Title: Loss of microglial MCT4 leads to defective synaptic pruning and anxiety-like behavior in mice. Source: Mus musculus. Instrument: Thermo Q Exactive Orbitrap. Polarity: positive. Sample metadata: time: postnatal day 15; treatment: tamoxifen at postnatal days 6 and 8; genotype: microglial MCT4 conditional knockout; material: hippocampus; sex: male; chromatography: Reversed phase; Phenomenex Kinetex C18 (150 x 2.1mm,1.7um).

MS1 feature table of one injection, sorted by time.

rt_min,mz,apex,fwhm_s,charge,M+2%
3.23,705.526,1.7e3,3,-,-
3.23,90.055,1.7e3,18,-,-
3.23,822.598,1.6e3,7,-,-
3.24,146.981,5.8e5,4,-,-
3.24,365.321,3.9e3,4,-,-
3.24,866.528,3.8e3,21,-,-
3.24,494.810,3.6e3,16,-,-
3.24,110.522,3.2e3,5,-,-
3.24,882.502,2.8e3,19,-,-
3.24,850.251,2.6e3,4,-,-
3.24,814.629,2.0e3,8,-,-
3.24,178.123,1.7e3,4,-,-
3.24,121.966,1.6e3,8,-,-
3.24,478.836,2.4e3,9,-,-
3.24,798.092,1.5e3,6,-,-
3.25,81.988,3.9e3,4,-,-
3.25,84.911,2.5e3,11,-,-
3.26,69.045,2.6e5,5,-,-
3.26,103.955,3.8e4,5,-,-
3.26,79.990,2.8e4,3,-,-
3.26,274.274,2.3e4,8,1,-
3.26,105.954,2.2e4,4,-,-
3.26,88.112,5.6e3,4,-,-
3.26,81.393,5.3e3,4,-,-
3.26,90.065,4.3e3,9,-,-
3.26,136.048,3.1e3,9,-,-
3.26,276.872,3.0e3,5,-,-
3.26,89.393,2.6e3,6,-,-
3.26,229.137,2.6e3,15,-,-
3.26,84.284,2.1e3,9,-,-
3.26,92.508,2.1e3,14,-,-
3.26,81.617,2.0e3,9,-,-
3.26,752.524,1.8e3,6,-,-
3.26,745.055,1.7e3,5,-,-
3.26,408.258,1.6e3,4,-,-
3.26,88.725,1.5e3,4,-,-
3.26,291.273,1.4e3,3,-,-
3.26,133.080,1.4e3,6,-,-
3.27,358.217,5.3e3,6,-,-
3.27,858.598,3.8e3,6,-,-
3.27,148.061,1.4e3,6,-,-
3.27,87.173,1.3e3,6,-,-
3.28,797.530,2.0e3,6,-,-
3.28,199.015,1.4e3,4,-,-
3.29,284.295,1.0e4,3,-,-
3.29,100.063,9.3e3,2,-,-
3.29,85.040,6.4e3,2,-,-
3.29,72.068,2.4e3,3,-,-
3.29,100.039,1.5e3,3,-,-
3.29,87.055,1.4e3,6,-,-
3.30,153.139,1.9e5,7,-,-
3.30,113.071,8.4e4,3,-,-
3.30,80.948,3.7e4,8,-,-
3.30,86.097,3.0e4,2,-,-
3.30,122.925,2.8e4,5,-,-
3.30,74.071,2.6e4,2,-,-
3.30,94.065,4.5e3,12,-,-
3.30,89.507,3.7e3,7,-,-
3.30,87.092,1.6e3,6,-,-
3.30,70.065,1.3e3,6,-,-
3.30,756.046,1.3e3,5,-,-
3.30,310.311,2.1e4,2,-,-
3.30,105.954,1.7e4,4,-,-
3.30,292.845,1.9e3,6,-,-
3.31,84.058,1.0e4,5,-,-
3.31,766.537,3.0e3,5,-,-
3.31,94.053,2.2e3,6,-,-
3.31,220.020,1.8e3,8,-,-
3.31,148.097,1.8e3,12,-,-
3.34,779.543,4.4e3,5,-,-
3.34,463.332,2.7e3,6,-,-
3.34,747.573,2.5e3,14,-,-
3.34,832.077,2.4e3,8,-,-
3.34,195.121,2.2e3,13,-,-
3.34,406.330,2.2e3,15,-,-
3.34,831.069,2.1e3,3,-,-
3.34,740.522,2.0e3,6,-,-
3.34,81.617,1.8e3,6,-,-
3.34,769.592,1.6e3,8,-,-
3.34,763.511,1.6e3,4,-,-
3.34,200.996,1.5e3,5,-,-
3.34,302.306,1.5e3,5,-,-
3.34,137.071,1.3e3,5,-,-
3.34,178.991,1.3e3,4,-,-
3.35,298.347,4.9e3,12,1,-
3.35,81.393,4.8e3,5,-,-
3.35,224.128,1.5e3,9,-,-
3.35,103.131,1.4e3,5,-,-
3.35,766.573,1.4e3,5,-,-
3.36,69.045,3.0e5,6,-,-
3.36,114.066,4.3e4,4,1,-
3.36,74.071,3.0e4,4,-,-
3.36,110.020,2.3e4,18,-,-
3.36,105.954,2.1e4,2,-,-
3.36,97.076,4.3e3,11,-,-
3.36,89.841,2.8e3,10,-,-
3.36,102.034,2.3e3,4,-,-
3.36,178.123,2.2e3,4,-,-
3.36,773.082,2.0e3,9,-,-
3.36,754.568,1.6e3,8,-,-
3.36,877.574,1.6e3,5,-,-
3.36,70.065,1.5e3,5,-,-
3.36,242.284,1.3e3,3,-,-
3.36,86.096,2.2e4,5,-,-
3.37,156.042,6.1e3,3,-,-
3.37,301.285,5.6e3,11,-,-
3.37,326.887,2.0e3,6,-,-
3.37,147.931,1.8e3,3,-,-
3.38,90.977,1.8e5,6,-,-
3.38,80.948,4.4e4,3,-,-
3.38,104.107,4.3e4,4,-,-
3.38,84.057,1.1e4,6,-,-
3.38,148.936,6.2e3,5,-,-
3.38,118.123,4.0e3,3,-,-
3.38,89.617,2.9e3,9,-,-
3.38,862.510,2.7e3,12,-,-
3.38,248.170,2.5e3,5,-,-
3.38,92.508,2.3e3,9,-,-
3.38,87.092,2.2e3,3,-,-
3.38,83.836,2.2e3,13,-,-
3.38,897.544,2.1e3,6,-,-
3.38,85.076,1.9e3,8,-,-
3.38,138.092,1.9e3,3,-,-
3.38,140.068,1.7e3,3,-,-
3.38,84.067,1.6e3,4,-,-
3.38,87.173,1.5e3,13,-,-
3.38,199.015,1.3e3,2,-,-
3.39,122.925,2.3e4,5,-,-
3.39,105.039,7.2e3,7,-,-
3.39,336.326,4.0e3,2,-,-
3.39,153.103,1.3e3,7,-,-
3.40,732.608,3.7e3,5,-,-
3.40,90.065,3.6e3,5,-,-
3.40,358.835,2.7e3,4,-,-
3.40,793.053,2.6e3,9,-,-
3.40,824.538,2.4e3,11,-,-
3.41,140.082,2.2e4,4,-,-
3.41,179.093,1.4e4,2,-,-
3.41,81.393,3.5e3,2,-,-
3.42,780.046,2.9e3,27,-,-
3.43,467.102,1.8e4,3,1,28
3.43,874.550,2.7e3,8,-,-
3.43,494.810,2.5e3,10,-,-
3.43,352.898,2.1e3,3,-,-
3.43,254.191,2.0e3,11,-,-
3.43,445.120,1.9e3,4,-,-
3.44,344.262,3.0e3,6,-,-
3.45,153.139,3.2e5,17,-,-
3.45,90.977,2.1e5,11,-,-
3.45,103.955,9.0e4,5,1,44
3.45,113.071,7.9e4,9,-,-
3.45,226.952,6.7e4,8,1,-
3.45,122.925,4.5e4,3,-,-
3.45,483.076,3.7e4,5,1,34
3.45,798.542,3.5e4,3,-,-
3.45,146.978,2.7e4,4,-,-
3.45,216.923,1.7e4,9,-,-
3.45,274.873,1.7e4,2,-,-
3.45,770.511,1.1e4,3,1,-
3.45,230.248,9.5e3,10,-,-
3.45,290.847,9.4e3,2,-,-
3.45,821.529,8.4e3,2,-,-
3.45,359.241,8.0e3,3,-,-
3.45,381.352,7.7e3,2,-,-
3.45,800.547,7.7e3,4,-,-
3.45,190.912,7.6e3,4,-,-
3.45,294.939,7.3e3,10,-,-
3.45,206.886,6.6e3,3,-,-
3.45,217.105,6.5e3,3,-,-
3.45,823.528,5.4e3,5,-,-
3.45,81.393,5.3e3,8,-,-
3.45,852.561,4.9e3,4,-,-
3.45,819.069,4.9e3,7,-,-
3.45,256.152,4.7e3,4,-,-
3.45,846.541,4.4e3,11,-,-
3.45,849.558,4.0e3,7,-,-
3.45,821.589,4.0e3,6,-,-
3.45,121.966,3.9e3,6,-,-
3.45,841.529,3.8e3,4,-,-
3.45,89.393,3.7e3,5,-,-
3.45,370.278,3.6e3,6,-,-
3.45,362.927,3.3e3,4,-,-
3.45,284.910,3.1e3,4,-,-
3.45,812.518,3.0e3,9,-,-
3.45,105.110,2.9e3,10,-,-
3.45,817.056,2.7e3,4,2,-
3.45,838.628,2.6e3,3,-,-
3.45,233.105,2.6e3,4,-,-
3.45,833.085,2.5e3,12,-,-
3.45,198.128,2.5e3,6,-,-
3.45,430.914,2.3e3,6,-,-
3.45,666.605,2.3e3,5,-,-
3.45,148.994,2.1e3,4,-,-
3.45,120.102,1.9e3,12,-,-
3.45,130.098,1.9e3,12,-,-
3.45,755.039,1.6e3,6,-,-
3.45,89.729,1.5e3,10,-,-
3.46,872.539,1.1e4,4,1,-
3.46,106.951,9.8e3,8,-,-
3.46,185.115,8.3e3,36,-,-
3.46,918.543,6.4e3,6,1,-
3.46,89.617,2.9e3,14,-,-
3.46,83.836,2.5e3,8,-,-
3.46,845.529,2.5e3,8,-,-
3.46,90.177,2.3e3,9,-,-
3.46,92.508,2.3e3,4,-,-
3.46,718.574,1.9e3,5,-,-
3.46,139.087,1.8e3,10,-,-
3.46,96.922,1.7e3,3,-,-
3.47,140.082,6.1e4,3,-,-
3.47,85.040,4.5e4,2,-,-
3.47,100.063,4.5e4,3,-,-
3.47,99.055,4.5e4,3,-,-
3.47,163.098,4.2e4,4,-,-
3.47,179.093,2.4e4,2,-,-
3.47,98.071,1.4e4,4,-,-
3.47,120.056,1.2e4,3,-,-
3.47,71.061,8.9e3,2,-,-
3.47,127.087,5.9e3,14,-,-
3.47,148.087,5.6e3,3,-,-
3.47,149.082,5.1e3,3,-,-
3.47,75.055,4.9e3,3,-,-
3.47,123.972,4.2e3,19,-,-
3.47,890.511,2.2e3,5,-,-
3.47,132.987,3.1e3,13,-,-
3.48,103.952,1.9e3,7,-,-
3.48,159.968,1.8e3,8,-,-
3.48,147.987,1.8e3,3,-,-
3.49,107.967,2.9e3,14,-,-
3.49,332.332,1.6e3,3,-,-
3.52,81.045,1.7e5,2,-,-
3.52,140.082,5.7e4,2,-,-
3.52,99.055,4.9e4,2,-,-
3.52,100.063,4.2e4,3,-,-
3.52,105.954,3.8e4,3,-,-
3.52,85.040,3.7e4,2,-,-
3.52,71.061,1.8e4,3,-,-
3.52,85.076,1.1e4,3,-,-
3.52,98.071,8.8e3,3,-,-
3.52,805.053,3.0e3,21,-,-
3.52,786.093,1.8e3,9,-,-
3.52,171.943,1.8e3,4,-,-
3.52,196.017,1.7e3,3,-,-
3.53,122.925,3.8e4,7,-,-
3.53,106.951,9.8e3,7,-,-
3.53,190.912,7.7e3,6,-,-
3.53,124.923,5.0e3,7,-,-
3.53,174.938,4.0e3,8,-,-
3.53,89.393,2.9e3,9,-,-
3.53,369.429,2.9e3,11,-,-
3.53,92.508,2.4e3,7,-,-
3.53,612.183,1.9e3,11,-,-
3.53,69.045,3.2e5,12,-,-
3.53,103.955,8.7e4,6,-,-
3.53,84.057,9.3e3,6,-,-
3.53,242.926,7.9e3,3,-,-
3.53,824.555,3.5e3,4,-,-
3.53,138.092,1.6e3,3,-,-
3.54,105.954,4.1e4,2,-,-
3.54,784.076,7.0e3,12,-,-
3.54,372.233,5.7e3,8,-,-
3.54,123.965,2.1e3,7,-,-
3.54,551.632,2.0e3,13,-,-
3.54,109.022,1.8e3,10,-,-
3.54,133.007,1.8e3,6,-,-
3.54,530.325,1.6e3,6,-,-
3.54,224.128,1.5e3,7,-,-
3.55,89.506,2.2e3,9,-,-
3.55,229.137,1.7e3,9,-,-
3.55,102.068,1.6e3,14,-,-
3.56,114.066,7.1e4,5,1,2
3.56,393.298,6.4e4,3,1,-
3.56,84.044,4.6e4,17,-,-
3.56,409.272,8.4e3,2,-,-
3.56,354.319,4.8e3,3,-,-
3.56,510.784,4.0e3,11,-,-
3.56,276.872,3.6e3,7,-,-
3.56,494.810,2.7e3,5,-,-
3.56,442.796,1.9e3,4,-,-
3.56,228.150,1.5e3,7,-,-
3.56,167.093,1.5e3,5,-,-
3.57,74.060,2.0e4,12,-,-
3.57,371.316,8.7e3,3,-,-
3.57,132.035,1.8e3,3,-,-
3.58,81.045,1.5e5,2,1,-
3.58,113.071,1.3e5,6,-,-
3.58,140.082,6.2e4,2,-,-
3.58,99.055,4.8e4,2,-,-
3.58,100.063,4.7e4,2,-,-
3.58,104.107,4.3e4,6,-,-
3.58,74.071,3.1e4,5,-,-
3.58,72.068,1.5e4,2,-,-
3.58,98.071,1.2e4,2,-,-
3.58,97.076,8.6e3,4,-,-
3.58,375.215,7.4e3,5,-,-
3.58,120.056,6.4e3,2,-,-
3.58,110.071,6.1e3,4,-,-
3.58,144.992,4.3e3,5,-,-
3.58,866.529,4.2e3,5,-,-
3.58,136.048,3.8e3,6,-,-
3.58,155.155,3.2e3,9,-,-
3.58,89.841,2.9e3,14,-,-
3.58,342.861,2.8e3,15,-,-
3.58,149.083,2.8e3,4,-,-
3.58,343.341,2.1e3,4,-,-
3.58,132.056,2.0e3,6,-,-
3.58,105.048,1.9e3,8,-,-
3.58,228.008,1.9e3,8,-,-
3.58,81.617,1.8e3,9,-,-
3.59,85.040,4.2e4,2,-,-
3.59,105.954,3.0e4,5,-,-
3.59,179.093,1.7e4,2,-,-
3.59,85.076,1.2e4,2,-,-
3.59,820.582,6.3e3,15,-,-
3.59,144.990,5.7e3,13,-,-
3.59,81.393,4.8e3,3,-,-
3.59,94.053,3.6e3,7,-,-
3.59,70.065,3.5e3,5,-,-
3.59,132.048,3.1e3,13,-,-
3.59,732.608,2.9e3,3,-,-
3.59,832.076,2.8e3,5,-,-
3.59,110.522,2.7e3,8,-,-
3.59,153.133,2.4e3,6,-,-
3.59,407.756,2.4e3,5,-,-
3.59,804.589,2.1e3,4,-,-
3.59,252.175,1.9e3,17,-,-
3.59,120.081,1.6e3,15,-,-
3.59,344.201,1.8e3,6,-,-
3.59,148.994,1.5e3,4,-,-
3.60,773.082,3.4e3,6,-,-
3.60,745.054,3.0e3,3,-,-
3.60,882.502,2.8e3,11,-,-
3.60,191.961,2.8e3,18,-,-
3.60,744.047,2.7e3,5,-,-
3.60,84.284,2.4e3,5,-,-
3.60,778.536,2.2e3,11,-,-
3.60,125.083,2.2e3,21,-,-
3.60,814.624,1.5e3,4,-,-
3.60,192.139,1.5e3,4,-,-
3.60,155.146,1.5e3,4,-,-
3.61,100.076,1.4e3,3,-,-
3.62,69.045,2.8e5,8,-,-
3.62,103.955,6.2e4,2,-,-
3.62,401.342,7.3e3,3,-,-
3.62,184.112,3.9e3,15,-,-
3.62,179.064,2.9e3,25,-,-
3.62,81.505,2.7e3,7,-,-
3.62,90.177,2.6e3,6,-,-
3.62,792.589,2.4e3,4,-,-
3.62,801.548,2.4e3,12,-,-
3.62,326.887,2.2e3,9,-,-
3.62,737.580,1.9e3,4,-,-
3.62,406.330,1.7e3,10,-,-
3.62,83.835,1.6e3,2,-,-
3.62,89.729,1.4e3,3,-,-
3.62,126.022,1.4e3,7,-,-
3.63,136.022,7.8e3,15,-,-
3.63,388.306,3.8e3,11,-,-
3.63,117.110,3.2e3,28,-,-
3.63,189.961,2.7e3,15,-,-
3.63,90.091,2.1e3,11,-,-
3.63,198.128,2.0e3,13,-,-
3.64,874.552,1.8e3,4,-,-
3.64,824.547,3.1e3,6,-,-
3.64,845.529,1.8e3,7,-,-
3.65,848.558,7.6e3,7,-,-
3.65,796.527,4.7e3,4,-,-
3.65,769.592,2.4e3,19,-,-
3.65,744.495,2.2e3,4,-,-
3.65,144.969,1.4e3,6,-,-
3.66,743.544,2.3e3,14,-,-
3.67,69.045,2.7e5,4,-,-
3.67,79.990,3.4e4,5,-,-
3.67,342.337,1.7e4,2,-,-
3.67,702.214,6.6e3,3,1,-
3.67,124.923,5.7e3,8,-,-
3.67,206.886,5.1e3,8,-,-
3.67,368.353,3.8e3,7,-,-
3.67,494.810,3.5e3,4,-,-
3.67,84.911,3.3e3,7,-,-
3.67,775.545,3.2e3,7,-,-
3.67,551.632,2.3e3,5,-,-
3.68,84.044,5.5e4,11,-,-
3.68,103.955,5.3e4,3,-,-
3.68,74.060,2.4e4,6,-,-
3.68,179.093,8.5e3,2,-,-
3.68,358.835,2.7e3,17,-,-
3.68,292.846,2.5e3,6,-,-
3.68,369.429,2.1e3,7,-,-
3.68,394.875,2.0e3,4,-,-
3.68,643.588,1.8e3,7,-,-
3.68,83.836,1.7e3,7,-,-
3.69,105.954,2.3e4,4,-,-
3.69,799.545,1.5e4,8,-,-
3.69,290.847,6.3e3,6,-,-
3.69,81.393,5.6e3,8,-,-
3.69,90.065,5.3e3,14,-,-
3.69,866.529,4.7e3,4,1,-
3.69,426.823,3.9e3,7,-,-
3.69,410.849,3.6e3,12,-,-
